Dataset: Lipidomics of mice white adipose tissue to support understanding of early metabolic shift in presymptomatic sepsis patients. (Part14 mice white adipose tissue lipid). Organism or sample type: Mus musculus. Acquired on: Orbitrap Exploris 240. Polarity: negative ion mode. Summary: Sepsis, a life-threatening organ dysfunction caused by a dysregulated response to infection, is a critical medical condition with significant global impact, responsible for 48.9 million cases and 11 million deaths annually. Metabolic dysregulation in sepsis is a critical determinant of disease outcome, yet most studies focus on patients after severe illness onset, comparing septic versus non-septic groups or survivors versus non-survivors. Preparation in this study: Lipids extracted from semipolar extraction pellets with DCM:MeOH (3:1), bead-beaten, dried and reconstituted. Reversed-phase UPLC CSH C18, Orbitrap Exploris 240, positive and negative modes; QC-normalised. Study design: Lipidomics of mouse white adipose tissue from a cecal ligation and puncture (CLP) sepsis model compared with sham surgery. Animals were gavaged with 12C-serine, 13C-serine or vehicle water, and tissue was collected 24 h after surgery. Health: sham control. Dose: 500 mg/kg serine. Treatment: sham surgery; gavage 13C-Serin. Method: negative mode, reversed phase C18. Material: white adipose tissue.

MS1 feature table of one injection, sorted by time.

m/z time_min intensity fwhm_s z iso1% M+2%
474.192 2.05 5.9e5 4 1 22 -
445.238 2.05 4.2e5 4 - - -
523.062 2.05 2.6e5 4 1 55 37
417.244 2.05 2.1e5 3 - - -
491.114 2.05 2.1e5 3 - - -
477.141 2.05 1.8e5 3 - - -
452.139 2.05 1.6e5 3 - - -
502.137 2.09 1.5e5 7 1 26 64
438.139 2.09 1.4e5 3 - - -
221.842 2.10 4.3e5 6 - - -
215.868 2.10 3.9e5 7 - - -
207.837 2.10 3.5e5 6 - - -
205.840 2.10 3.5e5 5 - - -
217.866 2.10 2.6e5 5 - - -
231.917 2.10 1.4e5 5 - - -
219.845 2.11 6.6e5 6 - - -
596.009 2.11 1.8e5 3 1 47 62
261.892 2.11 1.6e5 5 - - -
577.084 2.11 1.6e5 3 1 54 -
257.819 2.11 1.4e5 6 - - -
494.105 2.13 7.9e5 3 1 19 10
517.240 2.13 1.6e5 3 - - -
488.116 2.13 1.5e5 3 - - -
489.245 2.13 1.4e5 3 - - -
371.066 2.14 4.4e5 5 1 24 21
466.160 2.14 4.0e5 8 - - -
671.099 2.14 2.2e5 3 1 69 56
523.061 2.14 2.0e5 3 1 40 -
477.140 2.14 1.7e5 3 - - -
495.221 2.15 3.2e5 7 1 25 -
429.266 2.15 2.9e5 7 - - -
595.101 2.15 2.3e5 4 - - -
596.101 2.15 1.7e5 4 1 57 -
474.192 2.16 8.1e5 6 1 22 -
417.244 2.16 7.1e5 5 1 21 10
339.200 2.16 6.8e5 5 1 23 -
752.510 2.16 6.4e5 3 1 45 12
735.520 2.16 4.6e5 3 1 38 12
277.184 2.16 4.5e5 4 1 18 -
265.148 2.16 4.0e5 4 1 14 -
683.504 2.16 3.5e5 4 1 36 -
291.200 2.16 2.8e5 5 1 16 -
429.195 2.16 2.5e5 4 1 30 -
513.226 2.16 2.1e5 6 - - -
305.216 2.16 2.1e5 3 - - -
309.174 2.16 2.1e5 4 - - -
751.514 2.16 2.1e5 3 - - -
1358.054 2.16 1.9e5 3 - - -
601.432 2.16 1.9e5 3 1 33 -
575.197 2.16 1.7e5 3 - - -
248.900 2.16 1.7e5 9 - - -
591.404 2.16 1.7e5 3 - - -
620.122 2.16 1.5e5 6 1 22 39
421.226 2.17 8.4e5 5 1 25 -
297.153 2.17 6.2e5 5 1 19 -
604.150 2.17 5.3e5 5 1 32 11
672.137 2.17 5.1e5 5 1 29 -
530.325 2.17 3.3e5 5 1 35 -
365.246 2.17 2.2e5 3 - - -
293.179 2.17 2.1e5 5 1 20 -
203.087 2.17 2.0e5 8 - - -
734.107 2.17 1.9e5 5 1 31 -
802.094 2.17 1.6e5 5 1 40 -
740.124 2.19 1.7e5 5 1 39 -
803.396 2.20 2.9e5 6 - - -
801.399 2.20 2.4e5 6 1 77 -
805.395 2.20 2.3e5 6 - - -
542.179 2.21 3.2e5 7 - - -
465.166 2.21 3.1e5 8 - - -
458.128 2.22 5.0e5 5 1 22 -
452.139 2.22 3.2e5 4 - - -
437.212 2.22 1.6e5 4 - - -
439.096 2.22 1.5e5 3 - - -
494.105 2.23 6.5e5 5 1 25 14
465.207 2.23 4.3e5 4 1 29 -
494.160 2.23 3.0e5 4 1 28 -
584.078 2.23 1.8e5 4 1 38 44
433.190 2.23 1.3e5 4 1 30 -
464.074 2.24 6.6e5 4 1 21 89
507.121 2.24 5.4e5 3 1 45 29
299.026 2.24 5.2e5 4 - - -
557.059 2.24 5.0e5 3 1 43 67
474.103 2.24 5.0e5 4 1 26 58
635.075 2.24 4.6e5 4 1 42 27
484.132 2.24 2.8e5 4 1 26 32
432.160 2.24 2.2e5 3 1 36 -
468.068 2.24 1.8e5 4 1 28 -
515.190 2.24 1.6e5 4 1 32 -
517.240 2.24 1.6e5 5 1 25 -
488.155 2.24 1.3e5 3 - - -
655.976 2.25 3.0e5 4 1 44 66
637.048 2.25 2.4e5 3 1 42 36
666.005 2.25 2.1e5 4 1 60 40
447.064 2.27 4.2e5 3 1 35 27
785.092 2.27 2.1e5 4 1 73 -
599.236 2.27 1.4e5 4 1 37 87
805.993 2.28 2.0e5 4 1 66 76
682.034 2.28 1.8e5 3 1 35 -
816.021 2.28 1.3e5 3 1 74 53
672.005 2.30 2.7e5 4 1 48 65
